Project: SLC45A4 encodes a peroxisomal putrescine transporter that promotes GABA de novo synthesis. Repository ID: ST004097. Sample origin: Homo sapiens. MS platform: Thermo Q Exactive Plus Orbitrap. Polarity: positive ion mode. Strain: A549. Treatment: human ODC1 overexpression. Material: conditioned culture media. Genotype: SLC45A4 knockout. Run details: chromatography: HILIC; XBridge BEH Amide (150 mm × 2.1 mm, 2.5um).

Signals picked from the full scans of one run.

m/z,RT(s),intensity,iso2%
126.055,389,3.7e4,-
195.114,390,5.0e4,-
203.976,392,4.6e4,-
127.123,392,6.8e4,-
291.972,392,4.2e4,-
628.383,392,3.9e4,-
401.207,394,9.3e4,-
380.254,394,3.7e4,-
184.046,395,8.0e4,-
114.055,395,4.4e4,-
419.275,396,1.5e5,-
584.356,397,4.0e4,-
119.085,397,3.8e4,-
144.102,399,9.6e4,-
119.086,399,3.7e4,-
135.048,399,4.3e4,-
166.052,401,7.8e4,-
100.051,401,5.7e4,-
111.017,402,4.8e4,-
225.072,403,9.2e4,-
121.071,403,5.6e4,-
247.885,403,5.0e4,-
167.049,403,9.7e4,-
121.065,403,3.7e4,-
194.147,404,3.8e4,-
119.085,404,3.9e4,-
203.934,405,8.8e4,-
226.165,405,4.1e4,-
141.983,405,6.6e4,-
101.071,406,1.8e5,-
208.133,406,4.3e4,-
155.154,406,3.7e4,-
231.084,406,1.8e5,-
146.092,406,1.1e5,-
540.331,406,4.4e4,-
119.086,406,3.9e4,-
268.176,406,3.8e4,-
157.170,407,8.5e4,-
150.106,407,3.7e4,-
205.147,407,3.8e4,-
111.067,408,6.9e4,-
185.021,408,6.0e4,-
636.417,408,3.8e4,-
76.076,408,4.4e4,-
163.907,408,3.8e4,-
242.053,409,4.5e4,-
206.078,409,6.9e4,-
159.970,410,5.2e4,-
181.134,410,3.7e4,-
98.072,411,6.6e4,-
153.103,411,5.3e4,-
121.065,411,4.3e4,-
474.291,411,4.2e4,-
202.144,411,4.1e4,-
203.092,411,4.3e4,-
213.153,411,4.0e4,-
124.024,411,3.8e4,-
158.013,411,6.3e4,-
125.082,412,3.7e4,-
145.097,412,4.8e4,-
182.139,412,5.0e4,-
437.291,412,4.2e4,-
628.383,412,4.0e4,-
200.237,413,4.4e4,-
119.086,413,4.2e4,-
539.883,413,6.8e4,-
115.076,413,4.0e4,-
202.994,414,1.7e5,-
567.942,414,9.1e4,-
176.092,414,5.8e4,-
256.024,414,4.2e4,-
252.189,414,3.8e4,-
550.915,414,7.0e4,-
161.165,414,4.3e4,-
591.938,414,3.8e4,-
225.196,414,3.7e4,-
576.910,415,1.4e5,-
595.934,415,1.3e5,-
512.895,415,1.1e5,-
586.964,415,9.4e4,-
495.869,415,9.0e4,-
240.028,415,7.1e4,-
574.913,415,7.0e4,-
536.885,415,5.3e4,-
668.822,415,4.2e4,-
342.212,415,3.8e4,-
271.115,415,3.7e4,-
393.298,415,8.7e4,-
218.034,415,6.4e4,-
204.994,415,5.8e4,-
474.291,415,5.1e4,-
138.066,415,4.2e4,-
260.044,415,3.8e4,-
139.988,415,1.8e5,-
619.882,415,1.5e5,-
157.974,415,1.3e5,-
256.014,415,9.9e4,-
478.860,415,6.2e4,-
612.943,415,6.0e4,-
415.278,415,4.0e4,-
